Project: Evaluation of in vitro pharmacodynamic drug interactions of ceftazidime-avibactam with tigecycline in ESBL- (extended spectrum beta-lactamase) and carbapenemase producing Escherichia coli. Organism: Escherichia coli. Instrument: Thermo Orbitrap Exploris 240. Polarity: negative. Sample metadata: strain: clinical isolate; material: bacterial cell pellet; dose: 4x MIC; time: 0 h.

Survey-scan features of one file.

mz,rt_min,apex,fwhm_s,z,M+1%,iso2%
200.058,1.37,1.4e5,11,-,-,-
313.175,1.37,1.4e5,8,-,-,-
64.019,1.37,1.4e5,5,-,-,-
276.101,1.37,1.3e5,11,-,-,-
178.062,1.37,1.3e5,14,-,-,-
98.036,1.37,1.2e5,7,-,-,-
164.083,1.37,1.2e5,8,-,-,-
203.094,1.37,1.1e5,5,-,-,-
197.083,1.37,1.1e5,14,-,-,-
94.005,1.37,1.1e5,8,-,-,-
191.058,1.37,9.9e4,10,-,-,-
127.051,1.37,9.7e4,14,-,-,-
263.105,1.37,9.1e4,4,-,-,-
203.058,1.37,8.9e4,3,-,-,-
65.999,1.38,9.1e5,5,-,-,-
205.073,1.38,5.4e5,8,-,-,-
84.029,1.38,3.8e5,6,-,-,-
149.047,1.38,3.4e5,5,-,-,-
174.079,1.38,3.3e5,8,-,-,-
146.073,1.38,2.6e5,8,-,-,-
202.074,1.38,2.6e5,8,-,-,-
161.047,1.38,2.5e5,14,-,-,-
89.015,1.38,2.5e5,4,-,-,-
225.111,1.38,2.3e5,4,-,-,-
187.074,1.38,2.1e5,4,-,-,-
165.078,1.38,1.9e5,5,-,-,-
228.089,1.38,1.8e5,4,-,-,-
305.216,1.38,1.8e5,13,-,-,-
146.047,1.38,1.7e5,6,-,-,-
218.105,1.38,1.4e5,7,-,-,-
140.047,1.38,1.2e5,6,-,-,-
257.116,1.38,1.1e5,15,-,-,-
139.051,1.38,1.0e5,5,-,-,-
184.063,1.39,4.8e5,8,-,-,-
212.094,1.39,4.1e5,11,-,-,-
185.084,1.39,3.7e5,9,-,-,-
183.068,1.39,3.6e5,12,-,-,-
189.078,1.39,3.3e5,8,-,-,-
188.094,1.39,3.2e5,9,-,-,-
216.089,1.39,2.5e5,12,-,-,-
160.063,1.39,2.4e5,8,-,-,-
148.063,1.39,2.4e5,6,-,-,-
239.096,1.39,2.0e5,4,-,-,-
229.084,1.39,1.8e5,6,-,-,-
280.132,1.39,1.6e5,11,-,-,-
214.110,1.39,1.4e5,16,-,-,-
176.094,1.39,1.1e5,10,-,-,-
270.111,1.39,9.7e4,13,-,-,-
235.074,1.39,8.9e4,18,-,-,-
90.010,1.40,1.2e6,4,-,-,-
99.020,1.40,1.0e6,5,-,-,-
67.030,1.40,8.8e5,6,-,-,-
108.020,1.40,7.1e5,4,-,-,-
104.026,1.40,6.2e5,5,-,-,-
107.038,1.40,5.7e5,2,-,-,-
117.021,1.40,3.8e5,2,-,-,-
108.057,1.40,3.3e5,7,-,-,-
119.036,1.40,2.7e5,4,-,-,-
93.010,1.40,2.6e5,8,-,-,-
147.031,1.40,2.3e5,6,-,-,-
673.463,1.40,1.9e5,21,-,-,-
94.041,1.40,1.7e5,6,-,-,-
349.170,1.40,1.6e5,4,-,-,-
74.025,1.40,1.2e5,11,-,-,-
137.047,1.40,1.1e5,11,-,-,-
699.478,1.40,1.1e5,16,-,-,-
132.020,1.40,1.1e5,6,-,-,-
176.047,1.40,1.1e5,20,-,-,-
64.007,1.40,1.0e5,7,-,-,-
713.997,1.40,1.0e5,10,-,-,-
284.969,1.40,9.6e4,9,-,-,-
113.036,1.40,8.9e4,8,-,-,-
245.029,1.41,1.4e5,12,-,-,-
193.023,1.42,1.6e5,7,-,-,-
337.185,1.42,1.2e5,9,-,-,-
114.934,1.42,9.1e4,15,-,-,-
87.009,1.43,2.1e5,11,-,-,-
230.105,1.43,1.6e5,16,-,-,-
156.002,1.43,1.4e5,20,-,-,-
315.254,1.43,1.4e5,4,-,-,-
299.259,1.43,1.2e5,16,-,-,-
60.018,1.43,9.8e4,11,-,-,-
169.124,1.44,1.9e5,4,-,-,-
277.185,1.44,1.9e5,10,-,-,-
99.009,1.44,1.1e5,10,-,-,-
201.113,1.45,5.6e5,4,-,-,-
75.009,1.45,2.1e5,6,-,-,-
162.983,1.45,1.4e5,6,-,-,-
659.447,1.45,9.9e4,14,-,-,-
307.155,1.45,9.7e4,6,-,-,-
133.992,1.45,9.6e4,10,-,-,-
116.929,1.46,1.8e6,17,-,-,-
114.936,1.46,6.6e5,4,-,-,-
98.025,1.46,3.0e5,13,-,-,-
291.200,1.46,2.3e5,11,-,-,-
307.159,1.46,1.5e5,4,-,-,-
269.116,1.46,1.2e5,7,-,-,-
197.155,1.46,1.2e5,11,-,-,-
159.103,1.46,9.4e4,18,-,-,-
587.359,1.47,7.5e5,2,1,29,-
329.153,1.47,6.0e5,6,-,-,-
220.147,1.47,5.2e5,4,-,-,-
271.228,1.47,5.1e5,7,-,-,-
282.099,1.47,3.2e5,6,1,26,-
467.141,1.47,2.8e5,6,-,-,-
356.172,1.47,2.7e5,3,-,-,-
323.169,1.47,2.5e5,9,-,-,-
701.995,1.47,2.0e5,20,-,-,-
375.180,1.47,1.9e5,6,-,-,-
331.150,1.47,1.7e5,5,-,-,-
405.204,1.47,1.6e5,4,-,-,-
136.991,1.47,1.4e5,21,-,-,-
499.237,1.47,1.4e5,4,-,-,-
427.185,1.47,1.4e5,6,-,-,-
233.155,1.47,1.3e5,7,-,-,-
283.138,1.47,1.1e5,6,-,-,-
431.211,1.47,9.7e4,6,-,-,-
269.212,1.48,5.1e5,6,-,-,-
196.063,1.48,3.1e5,11,-,-,-
191.108,1.48,1.9e5,4,-,-,-
226.074,1.48,1.5e5,9,-,-,-
172.071,1.48,1.4e5,15,-,-,-
268.095,1.48,1.1e5,8,-,-,-
267.100,1.48,9.9e4,13,-,-,-
239.068,1.48,9.4e4,6,-,-,-
172.052,1.48,9.1e4,13,-,-,-
252.100,1.49,5.7e5,2,-,-,-
237.090,1.49,5.6e5,2,-,-,-
210.079,1.49,5.4e5,11,-,-,-
239.105,1.49,5.3e5,2,-,-,-
227.105,1.49,4.6e5,3,-,-,-
266.116,1.49,3.7e5,11,-,-,-
264.100,1.49,3.1e5,6,-,-,-
251.105,1.49,2.9e5,11,-,-,-
199.074,1.49,2.7e5,12,-,-,-
173.047,1.49,2.6e5,6,-,-,-
240.101,1.49,2.6e5,17,-,-,-
224.094,1.49,2.5e5,4,-,-,-
223.074,1.49,2.5e5,11,-,-,-
243.100,1.49,2.3e5,9,-,-,-
278.116,1.49,2.2e5,11,-,-,-
254.116,1.49,2.2e5,14,-,-,-
279.111,1.49,2.2e5,5,-,-,-
226.085,1.49,2.1e5,4,-,-,-
253.121,1.49,2.1e5,4,-,-,-
182.047,1.49,2.1e5,11,-,-,-
305.127,1.49,2.0e5,14,-,-,-
263.105,1.49,1.4e5,7,-,-,-
307.143,1.49,1.2e5,10,-,-,-
292.132,1.49,1.2e5,12,-,-,-
282.111,1.49,1.2e5,15,-,-,-
202.110,1.49,1.1e5,11,-,-,-
319.143,1.49,1.1e5,12,-,-,-
180.078,1.49,9.8e4,10,-,-,-
61.018,1.50,1.7e6,4,-,-,-
229.181,1.50,2.1e5,10,-,-,-
699.980,1.50,1.1e5,11,-,-,-
176.058,1.50,1.0e5,15,-,-,-
113.024,1.50,1.0e5,17,-,-,-
267.197,1.51,2.1e5,6,-,-,-
409.260,1.51,8.9e4,5,-,-,-
155.108,1.52,6.0e5,4,-,-,-
243.197,1.52,4.3e5,5,-,-,-
295.138,1.52,2.7e5,6,-,-,-
313.239,1.52,1.3e5,7,-,-,-
214.145,1.52,1.0e5,8,-,-,-
249.113,1.53,7.1e5,5,1,18,-
79.944,1.53,3.9e5,5,-,-,-
687.980,1.53,3.0e5,22,-,-,-
241.181,1.53,2.2e5,7,-,-,-
270.208,1.53,1.9e5,4,-,-,-
257.212,1.53,9.9e4,7,-,-,-
131.036,1.54,1.7e6,2,-,-,-
130.041,1.54,1.3e6,3,-,-,-
118.041,1.54,1.0e6,3,-,-,-
116.026,1.54,6.9e5,3,-,-,-
104.026,1.54,5.9e5,2,-,-,-
82.030,1.54,4.0e5,3,-,-,-
150.068,1.54,3.6e5,2,-,-,-
79.030,1.54,3.4e5,6,-,-,-
155.037,1.54,2.8e5,4,-,-,-
89.015,1.54,2.6e5,3,-,-,-
142.041,1.54,1.6e5,4,-,-,-
191.094,1.54,1.6e5,14,-,-,-
86.000,1.54,1.4e5,23,-,-,-
147.031,1.54,1.3e5,4,-,-,-
325.148,1.54,1.1e5,4,-,-,-
182.989,1.54,9.3e4,21,-,-,-
239.129,1.55,2.0e6,4,1,13,-
133.052,1.55,1.2e6,2,-,-,-
236.096,1.55,1.2e6,4,-,-,-
65.999,1.55,7.6e5,3,-,-,-
90.010,1.55,7.5e5,2,-,-,-
99.020,1.55,7.0e5,2,-,-,-
195.139,1.55,6.1e5,4,1,14,-
108.020,1.55,5.7e5,2,-,-,-
122.036,1.55,5.6e5,3,-,-,-
69.010,1.55,4.7e5,6,-,-,-
158.047,1.55,3.2e5,4,-,-,-
141.092,1.55,2.9e5,7,-,-,-
66.018,1.55,2.8e5,5,-,-,-
117.021,1.55,2.7e5,3,-,-,-
686.973,1.55,2.2e5,6,-,-,-
295.155,1.55,2.1e5,7,-,-,-
215.105,1.55,1.6e5,16,-,-,-
159.031,1.55,1.4e5,4,-,-,-
146.047,1.55,1.4e5,4,-,-,-
189.090,1.55,1.4e5,3,-,-,-
249.090,1.55,1.3e5,15,-,-,-
298.130,1.55,1.2e5,27,-,-,-
181.052,1.55,1.2e5,3,-,-,-
321.171,1.55,1.1e5,7,-,-,-
94.041,1.55,1.0e5,4,-,-,-
680.471,1.55,9.6e4,11,-,-,-
329.234,1.55,9.1e4,4,-,-,-
160.071,1.55,9.0e4,6,-,-,-
63.993,1.55,8.9e4,11,-,-,-
83.058,1.56,1.3e6,2,-,-,-
66.010,1.56,1.1e6,4,-,-,-
185.119,1.56,7.2e5,7,-,-,-
771.518,1.56,7.1e5,4,1,57,-
759.518,1.56,6.5e5,4,1,43,-
743.487,1.56,6.0e5,4,1,44,-
731.487,1.56,6.0e5,3,1,34,-
761.534,1.56,5.5e5,4,1,34,-
80.055,1.56,4.8e5,2,-,-,-
279.160,1.56,2.8e5,6,-,-,-
249.153,1.56,2.3e5,4,-,-,-
355.196,1.56,2.0e5,3,-,-,-
673.964,1.56,1.9e5,19,-,-,-
769.502,1.56,1.6e5,2,-,-,-
281.122,1.56,1.4e5,3,-,-,-
79.944,1.57,1.8e6,2,-,-,-
665.440,1.57,1.3e6,3,1,35,-
255.124,1.57,1.3e6,4,1,14,-
705.471,1.57,4.8e5,3,-,-,-
215.165,1.57,3.9e5,8,-,-,-
341.180,1.57,3.8e5,2,-,-,-
845.657,1.57,3.8e5,3,1,62,-
117.929,1.57,2.0e5,22,-,-,-
689.440,1.57,2.0e5,2,-,-,-
205.160,1.57,1.9e5,26,-,-,-
707.488,1.57,1.8e5,4,-,-,-
135.020,1.57,1.4e5,7,-,-,-
763.513,1.58,1.4e6,2,-,-,-
201.000,1.58,1.3e6,2,-,-,-
735.482,1.58,9.9e5,2,1,49,-
761.498,1.58,8.6e5,3,-,-,-
789.529,1.58,7.8e5,3,1,56,-
277.145,1.58,4.9e5,3,-,-,-
327.164,1.58,4.1e5,3,-,-,-
645.450,1.58,3.9e5,2,-,-,-
663.424,1.58,3.6e5,2,-,-,-
671.466,1.58,3.2e5,2,-,-,-
277.054,1.58,3.0e5,2,-,-,-
199.953,1.58,2.0e5,4,-,-,-
72.993,1.58,2.0e5,16,-,-,-
381.123,1.58,1.9e5,2,-,-,-
271.119,1.58,1.4e5,8,-,-,-
299.161,1.58,1.3e5,3,-,-,-
269.140,1.59,1.6e6,2,-,-,-
209.155,1.59,1.6e6,4,-,-,-
130.931,1.59,1.3e6,2,-,-,-
149.945,1.59,1.1e6,3,-,-,-
206.960,1.59,1.1e6,2,-,-,-
201.150,1.59,8.6e5,3,-,-,-
257.140,1.59,6.7e5,3,-,-,-
273.135,1.59,6.1e5,3,-,-,-
229.145,1.59,5.6e5,3,-,-,-
241.145,1.59,4.9e5,7,-,-,-
728.524,1.59,4.9e5,3,1,52,-
101.025,1.59,4.8e5,7,-,-,-
127.897,1.59,4.5e5,4,-,-,-
325.166,1.59,4.3e5,2,-,-,-
167.039,1.59,4.2e5,2,-,-,-
211.134,1.59,4.2e5,4,-,-,-
285.135,1.59,3.9e5,3,-,-,-
740.524,1.59,3.3e5,2,1,48,-
267.091,1.59,3.3e5,2,-,-,-
676.492,1.59,3.1e5,3,-,-,-
183.139,1.59,3.1e5,2,-,-,-
79.615,1.59,2.5e5,3,-,-,-
79.391,1.59,2.3e5,2,-,-,-
672.957,1.59,2.3e5,4,-,-,-
659.446,1.59,2.2e5,2,-,-,-
341.161,1.59,2.1e5,3,-,-,-
213.150,1.59,1.8e5,6,-,-,-
685.464,1.59,1.8e5,6,-,-,-
287.150,1.59,1.8e5,5,-,-,-
281.176,1.59,1.4e5,9,-,-,-
163.077,1.60,2.0e6,2,-,-,-
203.869,1.60,1.9e6,2,-,-,-
157.087,1.60,1.8e6,3,-,-,-
634.445,1.60,1.6e6,2,1,39,-
236.879,1.60,1.6e6,2,-,-,-
205.867,1.60,1.5e6,2,-,-,-
483.273,1.60,1.5e6,2,1,26,-
221.131,1.60,1.4e6,2,-,-,-
228.161,1.60,1.4e6,2,-,-,-
183.103,1.60,1.4e6,3,-,-,-
207.012,1.60,1.3e6,5,-,-,-
216.830,1.60,1.2e6,3,-,-,-
238.878,1.60,1.2e6,3,-,-,-
169.087,1.60,1.1e6,2,-,-,-
169.098,1.60,1.1e6,2,-,-,-
200.093,1.60,1.1e6,2,-,-,-
125.900,1.60,1.0e6,4,-,-,-
227.129,1.60,1.0e6,2,-,-,-
159.103,1.60,9.9e5,3,-,-,-
85.030,1.60,9.7e5,2,-,-,-
187.098,1.60,9.4e5,4,-,-,-
266.075,1.60,8.3e5,3,-,-,-
213.113,1.60,8.2e5,2,-,-,-
143.072,1.60,7.4e5,4,-,-,-
103.957,1.60,7.2e5,2,-,-,-
353.198,1.60,7.0e5,3,-,-,-
155.072,1.60,6.9e5,4,-,-,-
201.113,1.60,6.6e5,3,-,-,-
632.429,1.60,6.4e5,3,-,-,-
259.109,1.60,6.0e5,2,-,-,-
215.129,1.60,6.0e5,2,-,-,-
211.098,1.60,5.9e5,2,-,-,-
199.109,1.60,5.9e5,2,-,-,-
285.905,1.60,5.4e5,2,-,-,-
700.491,1.60,5.2e5,3,1,69,-
704.487,1.60,4.9e5,3,-,-,-
251.059,1.60,4.8e5,2,-,-,-
125.899,1.60,4.8e5,5,-,-,-
237.113,1.60,4.7e5,3,-,-,-
225.113,1.60,4.5e5,3,-,-,-
156.103,1.60,4.5e5,2,-,-,-
510.292,1.60,4.5e5,2,-,-,-
231.160,1.60,4.3e5,3,-,-,-
243.124,1.60,4.3e5,2,-,-,-
674.476,1.60,4.2e5,2,-,-,-
215.093,1.60,4.1e5,3,-,-,-
225.150,1.60,4.0e5,3,-,-,-
185.082,1.60,4.0e5,3,-,-,-
275.011,1.60,4.0e5,4,-,-,-
241.108,1.60,3.7e5,2,-,-,-
171.958,1.60,3.7e5,2,-,-,-
294.870,1.60,3.7e5,2,-,-,-
203.940,1.60,3.7e5,3,-,-,-
292.873,1.60,3.6e5,2,-,-,-
217.108,1.60,3.5e5,2,-,-,-
248.582,1.60,3.5e5,2,-,-,-
159.068,1.60,3.4e5,3,-,-,-
712.492,1.60,3.2e5,3,1,72,-
275.140,1.60,3.2e5,3,-,-,-
127.077,1.60,3.1e5,2,-,-,-
221.082,1.60,3.0e5,2,-,-,-
227.093,1.60,2.9e5,3,-,-,-
231.124,1.60,2.8e5,2,-,-,-
240.876,1.60,2.8e5,2,-,-,-
180.034,1.60,2.8e5,4,-,-,-
245.140,1.60,2.7e5,4,-,-,-
285.182,1.60,2.7e5,2,-,-,-
199.134,1.60,2.6e5,4,-,-,-
271.155,1.60,2.6e5,2,-,-,-
788.510,1.60,2.5e5,2,-,-,-
239.093,1.60,2.5e5,3,-,-,-
730.539,1.60,2.5e5,4,-,-,-
197.118,1.60,2.4e5,4,-,-,-
259.119,1.60,2.4e5,2,-,-,-
203.129,1.60,2.3e5,3,-,-,-
199.098,1.60,2.3e5,4,-,-,-
259.155,1.60,2.3e5,4,-,-,-
297.171,1.60,2.1e5,2,-,-,-
229.108,1.60,2.0e5,2,-,-,-
243.160,1.60,1.9e5,4,-,-,-
181.087,1.60,1.9e5,2,-,-,-
71.014,1.60,1.9e5,4,-,-,-
321.101,1.60,1.7e5,2,-,-,-
606.414,1.60,1.6e5,3,-,-,-
283.155,1.60,1.5e5,6,-,-,-
285.207,1.60,1.2e5,6,-,-,-
401.664,1.61,1.9e6,3,-,-,-
225.796,1.61,1.9e6,3,-,-,-
403.662,1.61,1.8e6,3,-,-,-
101.061,1.61,1.8e6,4,-,-,-
303.766,1.61,1.7e6,3,-,-,-
316.727,1.61,1.4e6,3,-,-,-
301.768,1.61,1.1e6,3,-,-,-
305.763,1.61,1.1e6,3,-,-,-
87.045,1.61,5.3e5,16,-,-,-
520.305,1.61,5.1e5,3,-,-,-
245.845,1.61,4.7e5,3,-,-,-
492.274,1.61,4.7e5,3,-,-,-
227.794,1.61,4.7e5,3,-,-,-
180.957,1.61,4.4e5,2,-,-,-
494.289,1.61,3.7e5,3,-,-,-
239.970,1.61,1.8e5,4,-,-,-
132.868,1.62,9.5e5,7,-,-,-
233.093,1.62,4.7e5,2,-,-,-
424.248,1.63,3.6e5,6,1,25,-
185.093,1.63,1.0e5,3,-,-,-
134.895,1.64,3.9e5,21,-,-,-
319.130,1.64,1.6e5,4,-,-,-
158.871,1.64,1.3e5,2,-,-,-
412.319,1.64,1.1e5,4,-,-,-
